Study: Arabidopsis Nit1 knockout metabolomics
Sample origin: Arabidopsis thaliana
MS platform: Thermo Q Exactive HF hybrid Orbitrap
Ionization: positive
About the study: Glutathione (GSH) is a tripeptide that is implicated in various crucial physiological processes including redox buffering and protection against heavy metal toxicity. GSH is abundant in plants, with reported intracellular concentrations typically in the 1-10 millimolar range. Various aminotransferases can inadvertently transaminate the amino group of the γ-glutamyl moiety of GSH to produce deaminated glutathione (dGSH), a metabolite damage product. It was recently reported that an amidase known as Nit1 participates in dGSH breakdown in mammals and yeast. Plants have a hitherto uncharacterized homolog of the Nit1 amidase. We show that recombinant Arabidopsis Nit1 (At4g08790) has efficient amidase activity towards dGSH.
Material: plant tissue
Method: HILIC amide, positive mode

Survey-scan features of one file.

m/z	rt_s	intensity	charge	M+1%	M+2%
212.1761	445	3.4e6	1	10	-
237.0848	445	1.7e6	1	9	-
405.1164	445	1.2e6	-	-	-
498.2187	445	9.7e5	1	20	-
118.0864	445	6.6e6	-	-	-
215.1024	446	1.2e6	1	11	-
221.0251	446	5.3e6	1	7	-
180.0869	446	3.3e6	1	7	-
350.0866	446	2.3e6	1	14	7
305.1212	446	2.2e6	1	15	-
359.0857	446	1.7e6	1	12	-
145.0498	446	1.3e6	1	9	-
221.0311	446	1.1e6	-	-	-
85.0286	446	8.4e5	-	-	-
198.0975	447	1.9e6	-	-	-
118.0864	447	5.7e6	-	-	-
100.0759	447	5.3e6	-	-	-
200.0323	447	1.3e6	-	-	-
124.0871	447	1.2e6	1	4	-
184.0584	447	1.0e6	-	-	-
131.1293	447	3.3e6	1	5	-
201.1713	447	2.8e6	1	7	-
116.0708	447	2.2e6	-	-	-
249.0374	447	1.7e6	1	10	-
244.0795	447	1.6e6	1	11	-
89.0711	448	7.0e6	1	4	-
214.0752	448	1.9e6	1	9	-
72.0446	448	1.7e6	-	-	-
274.0126	448	1.5e6	-	-	-
252.0306	448	1.4e6	-	-	-
397.1659	448	8.6e5	1	28	-
118.0864	449	5.1e6	-	-	-
233.0635	449	1.4e6	1	8	-
134.0813	449	1.3e6	-	-	-
349.0902	450	1.3e6	-	-	-
217.0509	450	7.1e6	1	6	-
100.0759	450	4.9e6	-	-	-
242.1583	450	2.2e6	-	-	-
553.1805	450	1.9e6	-	-	-
512.0100	450	1.6e6	1	16	17
527.9839	450	1.5e6	-	-	-
314.1451	450	1.2e6	1	12	-
339.0484	450	1.2e6	-	-	-
286.1501	450	1.0e6	1	13	-
323.0742	450	9.4e5	-	-	-
199.1809	450	8.8e5	-	-	-
188.1284	450	8.6e5	-	-	-
234.0283	450	8.3e5	-	-	-
147.0897	451	1.6e6	-	-	-
537.2065	451	1.4e6	-	-	-
149.0633	451	1.0e6	-	-	-
328.1397	451	1.0e6	-	-	-
245.1500	451	8.6e5	-	-	-
469.0988	451	6.6e6	1	17	11
246.1340	451	6.4e6	1	11	-
240.1268	451	6.2e6	1	10	4
452.0721	451	5.1e6	1	18	13
490.0281	451	2.6e6	1	17	26
98.0602	451	2.4e6	-	-	-
353.1714	451	2.4e6	1	15	-
142.0688	451	2.2e6	-	-	-
497.1300	451	1.6e6	1	15	12
410.0712	451	1.5e6	1	11	14
158.0814	451	1.4e6	-	-	-
219.1342	451	1.3e6	-	-	-
394.0971	451	1.1e6	1	16	6
97.0888	451	8.4e5	-	-	-
96.0810	451	8.4e5	-	-	-
88.0759	452	5.5e6	-	-	-
474.0542	452	1.4e6	1	19	13
299.0558	452	3.5e6	1	10	13
399.0694	452	1.8e6	1	18	-
102.0552	452	1.4e6	-	-	-
89.1075	452	1.1e6	-	-	-
120.0657	452	9.8e5	-	-	-
146.1654	453	3.2e6	-	-	-
131.1293	453	2.2e6	-	-	-
182.0817	453	1.8e6	-	-	-
175.1193	453	1.7e6	-	-	-
133.1104	453	1.3e6	-	-	-
160.0793	453	5.4e6	1	8	-
100.0759	453	5.0e6	-	-	-
70.0653	453	2.7e6	-	-	-
203.2234	453	2.4e6	1	11	-
383.0956	453	2.3e6	1	11	-
321.0376	453	1.3e6	-	-	-
250.0150	453	1.2e6	-	-	-
333.1164	453	1.0e6	-	-	-
233.0635	454	6.8e6	1	9	-
319.1004	454	4.0e6	-	-	-
236.1318	454	3.4e6	1	10	-
497.9942	454	3.0e6	1	17	22
64.0160	454	1.9e6	-	-	-
496.0358	454	1.4e6	1	17	-
154.0953	454	5.1e6	-	-	-
72.0809	454	4.0e6	1	5	-
236.0719	455	3.9e6	1	12	-
70.0653	455	6.0e6	-	-	-
158.9643	455	4.1e6	-	-	-
162.0504	455	4.0e6	1	8	-
294.9394	455	1.1e6	-	-	-
362.9270	455	8.3e5	-	-	-
64.0160	456	6.5e6	-	-	-
362.0708	456	6.5e6	1	16	8
550.0080	456	5.4e6	1	14	14
242.9856	456	2.5e6	-	-	-
184.0406	456	2.1e6	-	-	-
348.0552	456	1.7e6	-	-	-
617.9953	456	1.6e6	1	21	-
200.9750	456	1.5e6	-	-	-
228.0223	456	1.4e6	-	-	-
296.0099	456	9.4e5	-	-	-
324.0105	456	8.9e5	-	-	-
147.0669	456	8.6e5	-	-	-
468.0046	456	4.9e6	1	15	14
256.0230	456	3.7e6	1	4	-
218.0284	456	1.9e6	-	-	-
225.0349	456	1.7e6	-	-	-
174.0141	456	9.7e5	-	-	-
268.9625	456	8.9e5	-	-	-
369.1138	456	8.6e5	-	-	-
177.1562	456	4.5e6	1	8	-
200.0178	456	1.5e6	-	-	-
178.9929	457	4.5e6	1	4	-
168.0456	457	3.7e6	1	7	-
342.1764	457	2.8e6	1	15	-
240.0506	457	2.4e6	1	13	-
446.0225	457	2.4e6	1	15	14
366.0658	457	2.0e6	-	-	-
130.0323	457	1.6e6	-	-	-
195.0244	457	1.5e6	-	-	-
274.0901	457	1.3e6	-	-	-
128.0529	457	1.3e6	-	-	-
205.0685	457	1.2e6	-	-	-
164.0200	457	1.0e6	-	-	-
138.0527	457	7.4e6	1	3	-
87.0442	457	4.6e6	-	-	-
198.0421	457	4.6e6	-	-	-
86.0602	457	4.5e6	-	-	-
344.0838	457	4.2e6	1	13	-
276.0033	457	3.6e6	1	4	15
360.0945	457	3.3e6	1	13	-
118.0322	457	2.5e6	-	-	-
154.1679	457	1.7e6	-	-	-
182.0787	457	1.5e6	-	-	-
553.1197	457	1.1e6	-	-	-
136.0793	457	8.5e5	-	-	-
197.0497	458	2.6e6	-	-	-
441.0681	458	1.7e6	-	-	-
424.0405	458	1.2e6	-	-	-
87.0265	458	1.1e6	-	-	-
148.0428	458	1.0e6	-	-	-
575.1021	458	8.2e5	-	-	-
347.1318	458	6.0e6	-	-	-
215.1394	458	5.9e6	1	14	-
359.1029	458	5.4e6	-	-	-
308.1221	458	4.7e6	-	-	-
327.1224	458	4.4e6	1	17	-
182.0306	458	3.8e6	-	-	-
229.0857	458	3.7e6	-	-	-
243.0479	458	3.6e6	1	5	-
114.0375	458	2.7e6	-	-	-
217.0508	458	1.8e6	-	-	-
375.1531	458	1.7e6	-	-	-
211.0693	458	1.7e6	-	-	-
286.1402	458	1.6e6	-	-	-
257.0634	458	1.6e6	-	-	-
469.1251	458	1.5e6	-	-	-
240.0845	458	1.4e6	-	-	-
242.1583	458	1.4e6	-	-	-
315.1224	458	1.1e6	-	-	-
210.0376	458	1.0e6	-	-	-
170.0484	458	9.4e5	-	-	-
324.0942	458	8.2e5	-	-	-
130.0864	459	2.7e6	-	-	-
198.0975	459	4.3e6	1	5	-
213.0373	459	3.8e6	-	-	-
180.0868	459	2.0e6	-	-	-
117.0678	459	1.4e6	-	-	-
218.1025	459	1.3e6	-	-	-
214.0851	459	1.3e6	1	26	-
190.0712	459	9.9e5	-	-	-
238.0924	459	9.1e5	-	-	-
145.0498	459	9.0e5	-	-	-
160.0970	460	4.5e6	1	8	-
158.0926	460	4.4e6	1	5	-
229.0322	460	2.4e6	-	-	-
532.1679	460	1.8e6	-	-	-
233.0459	460	1.1e6	-	-	-
383.1164	460	1.4e6	-	-	-
250.0149	460	1.2e6	-	-	-
101.0599	460	1.2e6	-	-	-
244.0796	460	9.8e5	-	-	-
80.2787	460	8.3e5	-	-	-
74.0965	460	4.1e6	-	-	-
316.1608	460	2.5e6	-	-	-
80.2772	460	1.5e6	-	-	-
444.1152	460	1.1e6	-	-	-
66.1157	460	9.9e5	-	-	-
70.0653	461	3.9e6	-	-	-
154.1557	461	1.6e6	-	-	-
263.0741	461	3.7e6	1	10	-
278.0640	461	3.2e6	-	-	-
124.0393	461	2.2e6	-	-	-
187.0369	461	1.6e6	-	-	-
512.2063	461	8.6e5	-	-	-
69.2709	461	8.5e5	-	-	-
302.1351	462	3.3e6	1	16	-
131.1293	462	3.2e6	-	-	-
491.1643	462	3.1e6	-	-	-
225.0849	462	1.5e6	-	-	-
175.1192	462	1.3e6	-	-	-
531.1906	462	1.3e6	-	-	-
315.0989	462	1.3e6	-	-	-
101.0422	462	9.1e5	-	-	-
132.1021	462	8.3e5	-	-	-
113.0000	462	8.2e5	-	-	-
407.0988	462	7.1e6	1	15	-
203.1029	462	6.5e6	1	9	-
300.1657	462	5.2e6	1	10	-
385.1171	462	4.8e6	1	15	-
272.1343	462	3.3e6	1	9	-
423.0727	462	3.1e6	1	13	-
143.0817	462	2.4e6	-	-	-
255.1078	462	1.9e6	-	-	-
118.0652	462	1.7e6	-	-	-
430.1745	462	1.7e6	-	-	-
285.0399	462	1.6e6	-	-	-
210.0975	462	1.5e6	-	-	-
139.0980	462	1.1e6	-	-	-
344.1920	462	1.1e6	-	-	-
159.0766	462	1.0e6	-	-	-
228.1081	462	6.5e6	1	8	-
175.1080	462	4.6e6	1	6	-
217.0896	462	2.3e6	-	-	-
261.1160	462	2.3e6	-	-	-
305.1423	462	1.9e6	-	-	-
255.1455	462	8.2e5	-	-	-
294.1551	463	7.2e6	1	14	-
384.1156	463	5.5e6	-	-	-
228.1711	463	1.1e6	-	-	-
349.1109	463	1.1e6	-	-	-
325.1399	464	6.5e6	1	16	-
333.1161	464	4.1e6	1	12	-
74.0966	464	3.8e6	-	-	-
213.1238	464	3.7e6	1	8	-
194.1026	464	2.5e6	1	8	-
206.1026	464	2.0e6	-	-	-
349.0902	464	1.9e6	1	13	-
191.1216	464	1.4e6	-	-	-
154.0977	464	1.2e6	-	-	-
270.0587	464	8.9e5	-	-	-
240.2074	464	8.7e5	-	-	-
98.0602	464	4.7e6	1	6	-
341.0849	464	1.7e6	1	16	-
328.1607	464	1.6e6	1	17	-
252.1081	464	1.1e6	-	-	-
357.0589	464	8.3e5	-	-	-
505.2276	465	1.2e6	1	23	-
115.0868	465	1.1e6	-	-	-
205.0824	465	8.9e5	-	-	-
388.1819	465	8.3e5	1	15	-
227.0642	465	1.1e6	-	-	-
203.0529	465	1.0e6	-	-	-
205.1186	466	4.2e6	1	9	-
363.1668	466	3.0e6	1	19	-
266.0519	466	8.6e5	-	-	-
240.1710	466	4.4e6	1	11	-
352.1477	466	3.6e6	1	10	-
185.1651	466	9.2e5	-	-	-
365.0862	466	8.8e5	1	15	-
234.0434	466	8.3e5	-	-	-
164.0919	466	8.2e5	-	-	-
224.0768	467	3.5e6	1	7	-
162.1126	467	2.9e6	1	9	-
180.0691	467	3.2e6	1	6	-
190.1440	467	1.5e6	-	-	-
198.0376	467	1.5e6	-	-	-
81.0449	467	1.0e6	-	-	-
400.1469	467	1.0e6	1	17	-
197.0481	467	8.4e5	-	-	-
231.1707	468	3.6e6	1	9	-
176.0556	468	1.7e6	-	-	-
214.0118	468	1.4e6	-	-	-
114.0552	468	1.2e6	-	-	-
190.1076	468	8.7e5	-	-	-
220.1183	468	4.8e6	1	10	-
132.0657	469	7.0e6	1	6	-
321.1161	469	5.3e6	1	12	-
187.1080	469	3.2e6	-	-	-
337.0900	469	3.0e6	1	9	6
150.0763	469	2.4e6	-	-	-
163.1331	469	2.1e6	-	-	-
445.1572	469	1.9e6	1	20	-
294.1011	469	1.0e6	-	-	-
100.0759	469	7.0e6	1	6	-
129.0660	469	2.4e6	-	-	-
163.0902	469	1.2e6	-	-	-
433.1316	469	8.5e5	1	23	-
449.1062	469	8.4e5	-	-	-
428.1768	470	1.9e6	1	17	-
67.5229	470	1.5e6	-	-	-
149.0923	470	9.5e5	-	-	-
67.5240	470	9.3e5	-	-	-
144.9824	470	9.1e5	-	-	-
295.1405	470	1.9e6	1	14	-
235.1115	470	1.4e6	-	-	-
243.1819	470	1.0e6	-	-	-
323.1641	470	9.5e5	-	-	-
516.2308	471	2.6e6	1	24	3
98.0602	471	1.7e6	-	-	-
561.2888	471	1.1e6	1	24	-
437.1496	471	8.8e5	-	-	-
86.0602	471	3.2e6	1	5	-
261.1086	471	2.7e6	1	13	-
538.2127	472	1.3e6	1	22	-
175.1081	472	1.1e6	-	-	-
554.1868	472	9.4e5	1	26	-
100.0759	472	7.2e6	-	-	-
102.1279	472	1.1e6	-	-	-
247.0928	472	9.9e5	1	16	-
360.1326	472	8.2e5	-	-	-
116.0708	473	7.0e6	-	-	-
245.1500	473	2.5e6	1	11	-
120.0657	473	1.8e6	-	-	-
213.0986	473	1.6e6	-	-	-
365.0865	473	1.1e6	1	15	-
464.2876	473	7.0e6	1	26	-
431.1854	473	4.9e6	1	20	4
169.0974	473	3.0e6	1	8	-
236.1132	473	3.0e6	1	12	-
150.0763	473	2.6e6	1	5	22
355.1141	473	1.4e6	1	17	-
61.0400	473	1.4e6	-	-	-
302.1715	473	1.4e6	-	-	-
300.1083	473	1.3e6	-	-	-
138.0552	473	1.2e6	-	-	-
148.0970	474	2.1e6	1	8	-
362.0865	474	1.7e6	1	16	-
292.2023	474	1.6e6	1	16	-
200.1033	474	3.0e6	1	8	-
247.1292	474	2.5e6	1	10	-
259.0218	474	1.3e6	-	-	-
243.0480	474	1.2e6	1	7	-
539.1307	474	8.2e5	-	-	-
220.1183	474	5.6e6	1	9	-
204.0870	474	5.2e6	1	9	-
149.0269	474	2.6e6	1	10	-
348.1406	474	8.2e5	-	-	-
100.0759	475	6.8e6	-	-	-
529.2224	475	1.5e6	1	29	-
261.1449	475	1.3e6	1	15	-
149.0269	475	5.2e6	1	5	-
230.1028	475	3.5e6	1	10	-
180.0692	475	2.7e6	1	7	-
219.1343	475	2.0e6	1	11	-
406.1148	475	1.6e6	1	15	-
193.0711	475	1.4e6	1	10	-
422.0889	475	1.2e6	1	17	-
228.0983	475	1.2e6	-	-	-
217.1550	475	9.7e5	-	-	-
129.0370	476	1.5e6	-	-	-
234.1089	476	1.4e6	-	-	-
147.0224	476	1.2e6	-	-	-
230.1867	476	9.3e5	-	-	-
115.0868	476	9.0e5	-	-	-
146.1654	476	8.5e5	-	-	-
148.0594	476	2.6e6	-	-	-
375.1153	477	2.4e6	1	14	-
227.1142	477	4.7e6	1	9	-
269.1844	477	3.6e6	-	-	-
136.0929	477	2.9e6	-	-	-
471.1175	477	1.3e6	-	-	-
605.2060	477	1.2e6	-	-	-
515.2611	477	1.2e6	1	29	-
110.0272	477	1.1e6	-	-	-
72.0446	477	1.0e6	-	-	-
258.1453	478	2.8e6	1	18	-
233.1134	478	1.7e6	-	-	-
323.1245	478	1.5e6	1	22	-
144.0658	478	5.5e6	1	7	-
249.0375	478	4.2e6	-	-	-
86.0602	478	2.6e6	-	-	-
235.1115	478	2.5e6	-	-	-
206.0850	478	2.1e6	-	-	-
303.1380	478	1.3e6	-	-	-
553.1440	478	8.4e5	-	-	-
300.1295	479	5.2e6	1	14	-
365.1826	479	2.1e6	-	-	-
286.1766	479	2.1e6	-	-	-
265.0680	479	2.2e6	1	17	-
114.0552	479	8.5e5	-	-	-
218.1270	479	8.3e5	-	-	-
194.1027	480	5.2e6	1	8	-
280.1396	480	5.1e6	1	12	-
332.1457	480	4.9e6	1	14	-
337.1401	480	2.6e6	1	15	-
173.0560	480	2.2e6	-	-	-
357.2139	480	1.9e6	1	18	-
175.1192	480	1.8e6	-	-	-
